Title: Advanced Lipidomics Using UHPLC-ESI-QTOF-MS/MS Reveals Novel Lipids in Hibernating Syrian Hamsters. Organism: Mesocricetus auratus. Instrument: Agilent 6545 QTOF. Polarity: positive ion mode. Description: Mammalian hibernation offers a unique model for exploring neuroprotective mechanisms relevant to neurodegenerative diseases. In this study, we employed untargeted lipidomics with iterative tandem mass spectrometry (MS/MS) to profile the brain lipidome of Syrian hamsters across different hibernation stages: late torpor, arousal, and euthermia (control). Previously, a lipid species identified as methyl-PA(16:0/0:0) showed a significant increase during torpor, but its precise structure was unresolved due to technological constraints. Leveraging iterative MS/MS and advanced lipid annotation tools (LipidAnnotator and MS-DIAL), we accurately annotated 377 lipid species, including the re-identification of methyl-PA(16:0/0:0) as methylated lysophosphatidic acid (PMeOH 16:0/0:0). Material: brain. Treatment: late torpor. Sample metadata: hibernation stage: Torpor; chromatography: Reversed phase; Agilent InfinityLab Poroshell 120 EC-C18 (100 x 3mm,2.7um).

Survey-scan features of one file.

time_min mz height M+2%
7.13 885.546 1.2e3 -
7.13 492.478 1.0e3 -
7.13 532.470 9.5e2 -
7.13 586.443 5.6e2 -
7.15 603.534 3.1e3 -
7.15 907.528 7.1e2 -
7.15 103.956 6.8e2 -
7.15 497.466 6.2e2 -
7.16 814.541 2.1e3 -
7.16 778.535 6.3e2 -
7.16 190.126 6.2e2 -
7.16 864.558 5.6e2 -
7.18 445.373 1.2e3 -
7.18 558.423 8.5e2 -
7.18 160.133 6.0e2 -
7.20 610.576 5.7e2 -
7.23 814.606 3.4e3 -
7.23 415.274 3.3e3 -
7.23 699.551 7.7e2 -
7.23 700.557 6.5e2 -
7.23 1029.519 5.8e2 -
7.25 856.584 4.5e3 21
7.25 1119.475 2.0e3 27
7.25 761.628 1.8e3 -
7.25 914.637 1.2e3 -
7.25 953.509 1.1e3 -
7.25 802.604 1.0e3 -
7.25 716.553 9.1e2 -
7.25 667.527 8.8e2 -
7.25 1016.505 8.0e2 -
7.25 891.640 7.6e2 -
7.25 852.621 7.5e2 -
7.25 740.556 6.8e2 -
7.25 1039.522 6.5e2 -
7.25 1201.477 6.4e2 -
7.25 400.345 6.2e2 -
7.25 774.528 5.6e2 -
7.26 651.534 4.8e3 -
7.26 881.601 3.4e3 -
7.26 840.573 2.8e3 25
7.26 793.496 2.7e3 20
7.26 744.555 2.6e3 -
7.26 1013.531 2.6e3 18
7.26 794.568 2.4e3 -
7.26 823.549 2.1e3 -
7.26 749.531 2.0e3 -
7.26 973.515 1.9e3 -
7.26 834.589 1.7e3 -
7.26 658.511 1.4e3 -
7.26 740.522 1.2e3 -
7.26 516.423 7.8e2 -
7.26 532.410 7.0e2 -
7.26 867.512 6.4e2 -
7.26 798.565 6.3e2 -
7.26 981.445 6.1e2 -
7.26 989.487 5.7e2 -
7.26 659.529 5.6e2 -
7.28 766.560 3.7e3 -
7.28 672.538 2.0e3 -
7.28 620.468 1.3e3 -
7.28 459.324 7.8e2 -
7.28 548.503 7.3e2 -
7.28 263.082 7.2e2 -
7.28 386.381 5.8e2 -
7.28 925.517 5.7e2 -
7.30 383.330 2.8e3 -
7.30 381.316 1.7e3 -
7.30 686.555 1.2e3 -
7.30 846.531 9.1e2 -
7.30 803.570 8.9e2 -
7.30 878.601 8.6e2 -
7.30 718.537 7.5e2 -
7.30 776.576 7.2e2 -
7.30 382.319 7.1e2 -
7.30 760.580 6.6e2 -
7.30 469.423 6.1e2 -
7.31 813.545 2.1e3 -
7.31 730.244 1.9e3 52
7.31 385.346 1.2e3 -
7.31 875.500 9.8e2 -
7.31 445.309 7.0e2 -
7.31 133.086 6.2e2 -
7.33 728.520 3.3e3 -
7.33 742.582 3.1e3 26
7.33 724.570 2.5e3 -
7.33 822.570 8.9e2 -
7.33 564.430 7.5e2 -
7.33 1172.439 7.0e2 -
7.33 1069.469 5.9e2 -
7.35 800.635 3.3e3 -
7.35 1672.076 3.0e3 65
7.35 713.567 2.0e3 -
7.35 544.456 2.0e3 -
7.35 653.546 1.1e3 -
7.35 1320.257 8.5e2 -
7.35 1024.483 6.4e2 -
7.35 960.449 6.1e2 -
7.36 984.492 4.6e3 -
7.36 1090.437 1.9e3 -
7.36 874.497 1.1e3 -
7.36 820.582 1.1e3 -
7.36 896.479 1.0e3 -
7.36 771.270 1.0e3 51
7.36 590.597 9.6e2 -
7.36 770.570 9.6e2 -
7.36 1342.741 8.5e2 -
7.36 1694.057 8.4e2 -
7.36 771.569 7.7e2 -
7.36 1598.060 7.4e2 -
7.36 1331.248 7.1e2 -
7.36 918.464 6.9e2 -
7.36 1309.265 6.7e2 -
7.36 1643.105 5.7e2 -
7.38 437.352 3.4e3 -
7.38 892.617 3.2e3 -
7.38 458.324 2.3e3 -
7.38 666.603 9.9e2 -
7.38 965.485 9.3e2 -
7.38 988.496 8.7e2 -
7.38 987.469 8.4e2 -
7.38 416.276 7.8e2 -
7.38 916.577 6.7e2 -
7.40 882.601 4.4e3 28
7.40 445.306 1.0e3 -
7.40 944.479 9.5e2 -
7.40 714.571 9.0e2 -
7.40 586.481 6.6e2 -
7.41 518.493 5.2e3 11
7.41 882.514 3.5e3 -
7.41 700.571 2.5e3 -
7.41 940.653 2.2e3 -
7.41 682.556 2.0e3 -
7.41 1331.750 8.4e2 -
7.41 910.477 8.3e2 -
7.41 659.513 6.6e2 -
7.41 665.446 6.4e2 -
7.41 978.475 6.1e2 -
7.41 752.521 6.0e2 -
7.41 559.429 6.0e2 -
7.41 821.586 5.7e2 -
7.41 1306.265 5.6e2 -
7.43 558.485 5.5e3 -
7.43 722.554 5.3e3 -
7.43 828.474 2.0e3 -
7.43 175.119 9.8e2 -
7.43 1001.481 9.6e2 -
7.43 178.127 8.5e2 -
7.43 624.502 7.1e2 -
7.43 421.361 6.9e2 -
7.43 871.542 6.4e2 -
7.45 844.524 3.4e3 -
7.45 865.523 1.8e3 -
7.45 1612.129 1.4e3 51
7.45 963.250 1.1e3 97
7.45 450.341 8.8e2 -
7.45 558.426 7.8e2 -
7.45 574.461 7.4e2 -
7.45 1305.764 7.4e2 -
7.46 936.549 1.9e3 -
7.46 913.528 1.7e3 -
7.46 797.529 1.6e3 -
7.46 829.050 8.9e2 -
7.46 1016.498 8.4e2 -
7.46 868.544 8.2e2 -
7.46 477.368 7.4e2 -
7.46 819.511 7.4e2 -
7.46 367.269 6.9e2 -
7.46 945.481 6.1e2 -
7.48 603.534 5.7e3 10
7.48 886.513 1.0e3 -
7.48 794.515 7.5e2 -
7.48 157.141 7.1e2 -
7.48 920.612 6.1e2 -
7.50 772.526 2.6e3 -
7.50 775.547 8.4e2 -
7.50 668.572 7.0e2 -
7.51 188.968 7.5e2 -
7.53 850.605 2.3e3 -
7.53 1194.817 1.1e3 -
7.53 793.564 8.0e2 -
7.53 849.576 7.3e2 -
7.53 906.519 6.4e2 -
7.53 669.576 5.6e2 -
7.55 1235.843 2.7e3 36
7.55 816.574 2.1e3 -
7.55 799.547 2.0e3 -
7.55 585.482 1.5e3 -
7.55 843.512 1.1e3 -
7.55 746.512 1.1e3 -
7.55 1538.113 8.5e2 -
7.55 829.015 8.3e2 -
7.55 776.569 6.1e2 -
7.55 755.038 6.0e2 -
7.55 135.044 5.6e2 -
7.56 857.601 4.6e3 -
7.56 821.530 2.2e3 28
7.56 1464.099 9.1e2 -
7.56 900.494 7.8e2 -
7.56 787.645 7.7e2 -
7.58 770.509 2.4e3 -
7.58 942.481 1.1e3 -
7.58 812.496 8.3e2 78
7.60 839.514 1.6e3 -
7.60 345.231 6.0e2 -
7.60 252.123 5.8e2 -
7.61 854.489 2.4e3 -
7.61 881.605 8.3e2 -
7.63 884.520 1.6e3 -
7.63 171.156 6.9e2 -
7.63 428.377 6.7e2 -
7.63 479.405 6.1e2 -
7.65 862.537 5.9e3 16
7.65 898.606 3.9e3 17
7.65 870.540 1.2e3 37
7.65 771.513 1.2e3 -
7.65 779.568 1.1e3 -
7.65 397.304 7.4e2 -
7.65 515.347 7.1e2 -
7.65 192.138 6.6e2 -
7.65 645.497 6.5e2 -
7.65 1622.037 6.4e2 -
7.65 383.270 6.4e2 -
7.65 416.276 6.1e2 -
7.66 1528.035 3.1e3 49
7.66 850.475 2.1e3 -
7.66 996.433 2.0e3 -
7.66 802.477 1.8e3 -
7.66 1496.066 1.5e3 46
7.66 855.493 1.4e3 -
7.66 846.597 1.3e3 -
7.66 894.635 1.2e3 -
7.66 1550.017 1.2e3 -
7.66 916.484 1.2e3 -
7.66 936.492 9.9e2 -
7.66 1552.048 9.6e2 -
7.66 1593.982 9.2e2 -
7.66 893.463 8.2e2 -
7.66 776.578 7.5e2 -
7.66 1596.097 7.1e2 -
7.66 449.395 6.4e2 -
7.66 930.481 5.9e2 -
7.66 962.563 5.8e2 -
7.66 471.321 5.8e2 -
7.66 132.102 5.8e2 -
7.68 868.617 2.3e3 -
7.68 848.478 1.3e3 -
7.68 836.218 1.2e3 -
7.68 906.477 8.7e2 -
7.68 1571.997 8.4e2 -
7.68 824.461 7.2e2 -
7.68 465.388 6.9e2 -
7.68 1574.028 6.7e2 -
7.68 1237.747 6.6e2 -
7.68 972.492 5.7e2 -
7.70 1600.056 9.3e2 53
7.70 1644.019 6.6e2 -
7.70 465.332 6.0e2 -
7.70 272.258 5.9e2 -
7.71 184.073 6.9e2 -
7.71 629.504 5.7e2 -
7.73 834.219 1.7e3 -
7.73 875.246 1.3e3 61
7.73 399.356 9.9e2 -
7.73 389.259 6.6e2 -
7.73 400.345 6.2e2 -
7.75 858.600 4.2e3 19
7.75 772.629 2.6e3 16
7.75 754.618 2.3e3 -
7.75 916.653 1.7e3 -
7.75 1546.081 1.2e3 48
7.75 896.550 1.2e3 -
7.76 785.643 5.9e3 -
7.76 726.587 3.9e3 26
7.76 794.614 2.0e3 -
7.76 853.520 7.1e2 -
7.76 968.556 6.0e2 -
7.78 886.554 5.0e3 -
7.78 889.529 2.6e3 22
7.78 540.303 1.9e3 -
7.78 1514.113 1.6e3 62
7.78 712.488 1.5e3 -
7.78 844.544 1.2e3 106
7.78 950.510 1.2e3 -
7.78 779.545 1.0e3 -
7.78 708.576 8.2e2 -
7.78 922.627 7.7e2 -
7.78 734.471 6.9e2 -
7.78 135.044 6.1e2 -
7.78 680.522 5.6e2 -
7.79 1564.130 3.0e3 47
7.79 912.548 2.7e3 16
7.79 992.497 1.2e3 -
7.79 911.551 7.7e2 -
7.81 721.549 2.9e3 -
7.81 620.572 2.4e3 -
7.81 600.324 1.2e3 -
7.81 152.107 8.6e2 -
7.81 856.653 5.9e2 -
7.83 748.527 4.9e3 14
7.83 798.644 2.5e3 20
7.83 780.634 2.3e3 -
7.83 820.627 1.7e3 -
7.83 1572.099 1.0e3 -
7.83 922.565 9.6e2 -
7.83 870.598 6.7e2 -
7.83 819.527 6.0e2 -
7.84 856.506 1.9e3 -
7.84 768.552 7.3e2 -
7.86 826.606 1.5e3 -
7.86 876.491 1.2e3 98
7.86 654.602 9.1e2 -
7.86 932.493 8.3e2 -
7.86 427.388 6.9e2 -
7.86 397.304 5.8e2 -
7.88 916.504 2.0e3 30
7.88 1022.448 1.4e3 -
7.88 828.486 9.5e2 -
7.88 1580.068 8.0e2 -
7.88 629.550 6.7e2 -
7.88 875.499 5.8e2 -
7.89 522.597 5.8e3 10
7.89 919.480 7.3e2 -
7.89 169.133 7.1e2 -
7.89 357.146 6.0e2 -
7.89 879.494 5.8e2 -
7.91 435.378 8.7e2 -
7.91 133.086 7.4e2 -
7.91 548.403 6.9e2 -
7.91 465.388 5.8e2 -
7.91 268.998 5.5e2 -
7.93 445.369 4.3e3 -
7.93 821.584 2.9e3 -
7.93 370.387 5.8e2 -
7.93 230.957 5.6e2 -
7.94 582.556 1.2e3 -
7.94 400.348 6.8e2 -
7.94 655.606 5.9e2 -
7.96 605.454 2.0e3 -
7.96 547.399 1.4e3 -
7.96 729.527 6.3e2 -
7.98 863.557 1.8e3 -
7.98 912.570 1.3e3 -
7.98 572.451 1.1e3 -
7.98 749.614 8.5e2 -
7.98 1025.261 8.0e2 68
7.98 973.436 7.6e2 -
7.98 636.577 6.6e2 -
7.98 210.197 5.5e2 -
7.99 738.504 3.8e3 -
7.99 706.538 3.4e3 -
7.99 796.525 2.1e3 -
7.99 865.528 1.5e3 -
7.99 760.488 1.4e3 -
7.99 916.653 1.4e3 -
7.99 778.476 1.0e3 -
7.99 869.464 9.1e2 -
7.99 1498.081 9.1e2 -
7.99 915.544 7.9e2 -
7.99 968.497 7.4e2 -
7.99 571.429 6.6e2 -
7.99 1548.101 6.2e2 -
7.99 1530.052 6.2e2 -
8.01 858.600 3.7e3 -
8.01 774.575 1.8e3 -
8.01 577.519 1.8e3 -
8.01 1480.035 1.6e3 51
8.01 888.548 1.5e3 -
8.01 805.616 1.3e3 -
8.01 822.540 1.1e3 -
8.01 824.479 9.5e2 -
8.01 443.344 9.2e2 -
8.01 847.543 7.9e2 -
8.01 599.502 7.4e2 -
8.01 938.563 6.3e2 -
8.01 1502.018 6.1e2 -
8.01 383.269 6.1e2 -
8.03 862.554 2.8e3 -
8.03 972.433 1.8e3 -
8.03 826.475 1.5e3 -
8.03 878.637 1.5e3 -
8.03 936.643 1.4e3 -
8.03 734.613 1.3e3 -
8.03 892.483 9.6e2 -
8.03 711.494 9.5e2 -
8.03 882.499 6.8e2 -
8.03 750.572 5.8e2 -
8.03 689.519 5.6e2 -
8.04 739.572 1.4e3 -
8.04 926.509 9.1e2 -
8.04 761.490 8.9e2 -
8.06 820.585 4.1e3 -
8.06 724.568 1.4e3 -
8.06 506.391 9.7e2 -
8.08 780.629 1.1e3 -
8.08 880.555 9.9e2 -
8.08 251.185 8.6e2 -
8.08 898.626 6.3e2 -
8.08 252.123 6.1e2 -
8.09 756.634 3.7e3 -
8.09 738.624 8.7e2 -
